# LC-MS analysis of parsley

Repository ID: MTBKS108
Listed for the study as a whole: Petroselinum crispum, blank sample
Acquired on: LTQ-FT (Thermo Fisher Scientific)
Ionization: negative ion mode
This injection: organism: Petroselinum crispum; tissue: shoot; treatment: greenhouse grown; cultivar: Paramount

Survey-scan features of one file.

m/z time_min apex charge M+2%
859.344 34.98 2.2e5 - -
653.177 34.98 2.0e5 - -
923.302 35.04 2.8e5 1 -
539.199 35.04 1.5e5 1 -
965.280 35.10 2.4e5 1 18
445.135 35.14 5.8e6 1 4
891.276 35.14 5.3e6 1 13
813.302 35.14 9.0e5 1 11
881.329 35.14 6.6e5 1 13
1337.420 35.14 1.9e5 1 28
731.204 35.18 8.7e5 1 11
285.062 35.23 4.2e5 1 -
793.313 35.27 1.0e6 1 18
393.177 35.33 9.1e5 1 -
413.167 35.33 4.1e5 1 -
367.161 35.33 3.9e5 1 -
633.240 35.33 2.2e5 1 12
481.193 35.33 1.9e5 1 -
653.228 35.33 1.7e5 1 -
449.167 35.39 2.1e5 1 -
417.140 35.39 1.6e5 1 -
539.233 35.39 1.6e5 1 6
405.177 35.39 1.5e5 1 -
647.256 35.64 1.6e5 1 -
299.077 35.75 1.2e6 1 2
599.162 35.75 8.7e5 1 9
773.289 35.75 2.4e5 1 -
433.208 35.80 2.8e5 1 -
687.286 35.80 2.3e5 1 10
1027.253 35.85 1.6e5 - -
417.104 35.90 8.6e6 1 4
835.213 35.90 4.0e6 1 12
717.187 35.90 1.1e6 1 8
741.245 35.90 7.7e5 1 9
323.135 35.90 6.7e5 1 2
623.219 35.90 4.2e5 1 8
843.275 36.14 2.2e5 1 -
609.147 36.20 2.5e5 1 -
595.167 36.26 4.7e5 1 7
457.135 36.40 2.4e5 1 -
285.062 36.45 1.9e5 1 -
379.161 36.52 1.3e6 1 3
425.166 36.52 1.2e6 1 4
503.234 36.52 4.0e5 1 -
805.333 36.52 2.4e5 1 11
673.291 36.59 8.9e5 1 8
293.124 36.59 6.2e5 1 -
863.375 36.59 3.5e5 1 -
523.203 36.59 1.8e5 1 -
521.188 36.77 2.7e5 1 -
609.146 36.84 1.5e6 1 8
505.192 36.84 3.4e5 1 -
639.155 36.84 2.5e5 - -
459.187 36.84 2.0e5 1 -
935.244 36.90 7.4e5 1 14
457.135 36.90 3.6e5 1 4
965.253 36.90 2.9e5 - -
785.288 36.95 1.3e6 1 13
783.233 36.95 2.4e5 1 -
833.308 37.00 4.1e5 1 19
843.333 37.00 3.7e5 1 -
705.260 37.04 4.9e5 1 9
163.040 37.04 2.6e5 1 -
751.266 37.04 2.4e5 1 12
651.192 37.08 1.1e7 1 9
977.291 37.08 4.1e6 1 17
325.093 37.08 3.6e6 - -
769.257 37.08 5.5e5 1 -
371.098 37.08 4.0e5 1 -
1303.389 37.08 1.7e5 1 27
809.308 37.12 7.6e5 1 10
483.208 37.12 5.8e5 1 -
1291.352 37.22 2.5e5 - -
619.224 37.22 2.0e5 1 -
965.255 37.27 1.6e6 1 15
811.276 37.27 3.7e5 1 -
787.304 37.27 2.2e5 1 -
293.124 37.27 1.7e5 - -
639.156 37.32 2.6e6 1 8
685.161 37.32 1.2e6 1 9
1279.314 37.32 3.5e5 1 -
485.178 37.32 3.4e5 1 -
857.194 37.38 1.5e5 - -
373.150 37.50 4.0e5 1 -
785.191 37.56 5.9e5 1 -
593.150 37.64 6.7e6 1 8
531.172 37.64 4.6e5 1 -
1187.306 37.64 3.5e5 1 -
577.177 37.64 2.1e5 1 -
1055.361 37.64 2.1e5 1 19
603.193 37.64 2.1e5 1 -
1025.310 37.64 1.8e5 1 -
893.366 37.79 3.5e5 1 24
431.156 37.79 3.1e5 1 -
387.166 37.79 1.9e5 1 -
507.208 37.92 1.3e6 1 -
461.203 37.92 7.3e5 1 5
547.261 37.92 3.8e5 - -
909.359 38.09 3.5e5 1 -
565.250 38.14 1.4e6 1 6
519.244 38.14 5.6e5 1 6
967.403 38.14 4.7e5 1 -
837.338 38.14 1.9e5 1 -
401.145 38.19 6.2e6 1 4
447.151 38.19 5.0e6 1 5
849.301 38.19 2.4e6 1 14
269.103 38.19 3.1e5 1 -
757.255 38.24 6.0e5 1 11
817.312 38.24 2.9e5 1 29
911.375 38.24 2.1e5 1 -
1097.295 38.29 1.2e6 1 20
756.252 38.29 3.8e5 - -
737.287 38.29 2.0e5 1 -
651.155 38.34 4.2e5 1 -
829.218 38.34 3.3e5 1 -
354.102 38.34 2.5e5 1 -
695.146 38.39 2.5e6 1 9
1159.370 38.39 2.8e5 1 -
509.224 38.45 9.3e5 1 5
463.219 38.45 5.1e5 1 4
727.243 38.45 2.0e5 1 -
563.235 38.52 1.1e6 1 -
485.224 38.52 7.2e5 1 -
843.330 38.52 6.3e5 1 17
517.229 38.52 6.2e5 1 -
439.218 38.52 5.1e5 1 -
789.318 38.52 4.1e5 1 13
765.319 38.59 5.1e5 1 12
459.151 38.59 3.7e5 1 -
785.250 38.59 1.8e5 - -
325.093 38.72 1.5e6 1 2
361.097 38.72 2.6e5 1 -
437.167 38.72 1.7e5 1 -
651.194 38.77 7.7e5 1 9
769.202 38.77 2.0e5 1 -
725.156 38.83 6.7e6 1 10
1051.255 38.83 1.6e6 1 18
681.166 38.83 7.5e5 1 -
519.114 38.83 4.6e5 1 6
1451.317 38.83 4.3e5 1 -
863.297 38.83 3.2e5 1 15
759.270 38.83 2.3e5 - -
1088.240 38.83 1.8e5 2 -
583.203 38.90 5.7e5 1 6
511.239 38.98 4.5e5 1 -
695.146 38.98 3.4e5 1 -
765.318 38.98 3.1e5 - -
465.234 38.98 1.8e5 - -
791.335 38.98 1.7e5 1 -
485.224 39.05 5.0e5 1 -
433.208 39.05 4.7e5 1 -
439.218 39.05 3.4e5 1 -
799.208 39.12 1.8e6 1 14
363.166 39.12 2.3e5 1 -
591.287 39.12 2.0e5 1 -
509.224 39.19 5.2e5 1 -
463.218 39.19 1.6e5 1 -
547.167 39.34 3.1e5 1 -
327.109 39.40 7.0e5 1 3
377.182 39.40 5.7e5 1 -
659.292 39.40 2.3e5 1 -
769.198 39.40 2.2e5 1 -
655.225 39.40 1.6e5 1 -
305.107 39.56 1.6e5 - -
695.146 39.61 1.4e6 1 9
651.156 39.61 5.2e5 1 9
917.201 39.61 3.3e5 1 -
221.049 39.66 4.6e5 1 -
1081.340 39.66 3.0e5 1 -
607.242 39.72 3.0e5 1 -
385.187 39.72 1.7e5 1 -
431.192 39.78 1.4e6 1 -
381.177 39.78 4.8e5 1 -
427.182 39.78 3.9e5 1 -
893.402 39.78 3.4e5 1 19
629.245 39.78 3.1e5 1 -
889.391 39.78 1.6e5 1 37
507.208 39.84 1.4e6 1 -
461.203 39.84 3.8e5 1 -
969.418 39.84 1.5e5 1 -
725.156 39.90 6.7e5 1 12
531.135 39.90 3.8e5 1 6
681.167 39.90 2.3e5 1 -
487.146 39.90 1.6e5 1 -
523.203 40.04 2.3e5 1 -
695.216 40.10 2.9e5 1 10
427.219 40.10 2.7e5 1 -
517.138 40.17 1.9e5 1 -
635.313 40.17 1.7e5 1 -
505.193 40.24 4.9e5 1 -
503.177 40.32 4.2e5 1 -
433.208 40.32 3.7e5 1 -
553.192 40.38 1.9e5 1 -
629.245 40.38 1.8e5 1 -
509.224 40.44 1.3e6 1 6
463.219 40.44 7.4e5 1 -
381.177 40.52 2.6e5 1 -
427.182 40.52 2.0e5 - -
379.161 40.58 1.7e5 1 -
503.142 40.65 3.9e5 1 -
497.224 40.65 1.9e5 1 -
365.182 40.71 2.7e5 1 -
569.209 40.71 1.9e5 1 -
583.203 40.77 6.9e5 1 7
549.183 40.83 4.6e5 1 -
463.219 40.90 5.7e5 1 4
781.147 40.96 1.2e6 1 11
433.208 40.96 4.5e5 1 -
693.167 40.96 1.6e5 1 -
361.150 41.02 6.2e5 1 -
775.304 41.07 1.7e5 1 17
811.193 41.14 5.8e5 - -
369.156 41.14 2.7e5 1 -
811.155 41.30 6.6e5 1 12
367.104 41.50 3.3e5 1 -
411.094 41.50 3.2e5 1 -
547.239 41.50 2.5e5 1 -
338.088 41.55 2.0e5 1 -
589.177 41.61 5.7e5 1 10
827.259 41.61 2.9e5 1 29
415.161 41.67 7.4e5 1 -
507.208 41.81 1.8e6 1 -
969.418 41.81 1.7e5 1 -
413.185 41.81 1.6e5 - -
439.182 41.89 6.4e5 1 -
901.391 41.89 2.3e5 - -
337.093 41.95 1.9e5 1 -
391.161 42.02 6.8e5 1 -
345.156 42.02 4.2e5 1 -
523.218 42.02 2.0e5 - -
683.255 42.02 1.7e5 1 -
371.098 42.09 4.7e5 1 3
717.260 42.09 2.4e5 1 -
511.239 42.09 1.8e5 1 -
609.146 42.15 7.8e5 1 7
517.156 42.30 1.4e6 1 5
509.224 42.36 8.1e5 1 -
463.218 42.36 5.6e5 1 -
377.182 42.40 2.3e5 1 -
523.203 42.47 3.0e5 1 -
657.277 42.47 1.6e5 - -
505.192 42.54 3.3e5 1 -
749.229 42.54 3.1e5 - -
849.299 42.54 2.9e5 1 -
459.188 42.54 1.9e5 1 -
923.281 42.60 1.7e6 1 15
597.182 42.60 1.6e6 1 8
785.287 42.60 1.4e6 1 -
789.316 42.60 4.2e5 1 -
779.335 42.60 2.9e5 - -
373.187 42.60 1.6e5 1 -
787.302 42.64 6.7e5 - -
743.276 42.68 2.5e6 1 12
741.261 42.68 1.8e5 1 -
589.178 42.68 1.7e5 1 -
845.344 42.68 1.6e5 1 -
651.192 42.72 1.7e7 1 8
325.093 42.72 1.2e7 1 2
915.276 42.72 4.4e5 1 20
769.219 42.72 2.7e5 1 -
977.289 42.72 2.6e5 1 -
788.306 42.77 2.5e5 - -
933.229 42.81 4.4e5 1 17
797.286 42.81 2.9e5 1 -
799.301 42.81 2.9e5 1 11
841.242 42.81 1.7e5 1 -
607.131 42.84 3.0e5 1 -
780.269 42.84 3.0e5 1 -
791.334 42.89 2.5e5 1 -
829.349 42.94 1.1e6 1 14
737.193 42.94 3.8e5 1 12
549.255 42.99 9.9e5 1 6
915.352 42.99 3.4e5 1 -
503.250 42.99 3.3e5 1 -
371.135 43.03 2.5e5 1 -
593.208 43.03 1.9e5 1 -
337.093 43.03 1.6e5 1 -
411.093 43.08 8.0e5 1 4
367.104 43.08 5.2e5 1 -
823.193 43.08 3.2e5 1 11
545.151 43.08 2.7e5 1 -
533.263 43.08 1.7e5 1 -
511.239 43.19 8.2e5 1 5
465.234 43.19 4.3e5 1 -
873.301 43.19 3.9e5 1 19
877.332 43.19 3.2e5 1 -
681.130 43.19 2.2e5 1 -
547.239 43.25 1.2e6 1 -
725.194 43.25 2.7e5 1 -
1013.480 43.25 1.9e5 1 -
507.208 43.32 1.2e6 1 -
461.203 43.32 6.1e5 1 5
579.135 43.39 3.0e5 1 8
609.146 43.47 3.5e5 1 -
587.198 43.47 3.3e5 1 -
761.250 43.53 3.0e5 1 -
1051.384 43.53 1.8e5 1 -
565.192 43.58 1.7e6 1 -
589.177 43.58 1.1e6 1 -
549.255 43.58 6.2e5 1 -
385.114 43.58 4.2e5 1 -
591.192 43.58 2.9e5 1 -
1109.371 43.58 2.5e5 1 -
503.250 43.58 2.1e5 1 -
1085.385 43.58 1.5e5 1 -
641.302 43.63 4.4e5 1 9
732.214 43.63 1.6e5 - -
501.237 43.76 2.9e5 1 -
567.205 43.76 1.9e5 1 -
643.223 43.76 1.7e5 1 -
469.135 43.84 1.9e6 1 5
939.275 43.84 3.6e5 1 15
397.208 43.84 2.0e5 1 -
859.417 43.84 1.7e5 1 -
857.405 43.84 1.6e5 1 -
465.270 43.84 1.6e5 1 -
577.290 43.89 2.4e5 1 -
609.146 43.96 2.1e5 1 -
637.139 43.96 1.6e5 - -
741.187 44.03 3.5e5 1 10
695.181 44.03 2.7e5 1 -
473.167 44.17 2.2e5 1 -
547.240 44.25 9.4e5 1 6
573.183 44.25 2.1e5 - -
497.167 44.32 5.1e5 1 -
619.186 44.32 1.9e5 - -
311.113 44.38 2.4e5 - -
565.193 44.38 2.3e5 1 11
465.271 44.52 3.9e5 1 -
545.263 44.52 1.9e5 1 -
579.135 44.59 5.2e5 1 8
621.316 44.59 1.9e5 - -
609.146 44.59 1.6e5 1 -
431.156 44.67 6.1e5 1 -
347.117 44.67 3.2e5 1 -
441.234 44.88 2.1e5 1 -
695.145 44.88 1.8e5 1 -
675.177 44.94 1.2e6 1 8
373.187 44.94 2.4e5 1 -
383.135 44.94 1.9e5 1 -
785.192 45.00 8.6e5 1 13
509.224 45.09 2.5e5 1 -
603.154 45.09 1.7e5 1 -
678.148 45.09 1.7e5 1 11
549.255 45.15 2.4e6 1 -
503.250 45.15 1.0e6 1 5
687.214 45.15 2.5e5 1 -
921.435 45.15 2.4e5 - -
811.192 45.22 5.1e5 1 -
615.193 45.22 3.1e5 1 6
503.177 45.22 2.0e5 1 -
457.171 45.22 1.7e5 - -
629.173 45.31 1.7e5 1 -
845.213 45.38 3.7e5 1 -
431.099 45.38 3.2e5 - -
487.182 45.38 3.0e5 1 -
815.203 45.47 8.6e5 1 13
395.192 45.47 4.6e5 1 -
441.198 45.47 3.3e5 1 -
779.234 45.47 3.3e5 1 -
565.156 45.47 3.3e5 1 -
697.365 45.47 1.5e5 1 -
693.130 45.54 1.2e6 1 -
547.167 45.54 3.4e5 1 -
649.140 45.54 2.3e5 1 -
501.161 45.54 2.0e5 1 -
375.166 45.54 1.5e5 1 -
465.271 45.60 1.6e5 1 -
387.166 45.65 1.2e6 1 -
863.318 45.65 1.1e6 1 14
433.172 45.65 2.3e5 1 -
431.156 45.65 2.2e5 - -
843.255 45.74 3.3e6 1 13
411.094 45.74 2.2e6 1 4
695.146 45.74 2.8e5 1 -
615.193 45.74 2.0e5 1 -
705.188 45.74 2.0e5 1 -
1255.355 45.74 1.7e5 - -
901.298 45.79 3.8e6 1 14
823.194 45.79 3.2e6 1 13
367.104 45.79 2.1e6 1 3
1313.393 45.79 2.8e5 - -
1077.234 45.79 2.5e5 1 -
1107.244 45.79 2.3e5 1 -
881.234 45.82 9.7e6 1 14
665.136 45.82 4.3e5 1 12
1135.275 45.82 4.2e5 1 -
1351.379 45.82 3.2e5 - -
1165.287 45.82 2.8e5 1 -
1293.336 45.82 2.4e5 1 -
1175.325 45.82 1.6e5 1 31
469.135 45.87 1.3e7 1 5
939.276 45.87 1.2e7 1 16
887.319 45.87 2.0e5 1 -
1409.415 45.87 1.6e5 - -
1033.281 45.96 3.2e6 1 20
975.240 45.96 2.0e6 1 19
1363.357 45.96 2.3e5 - -
798.210 45.96 1.7e5 2 -
1080.282 46.01 2.4e5 2 -
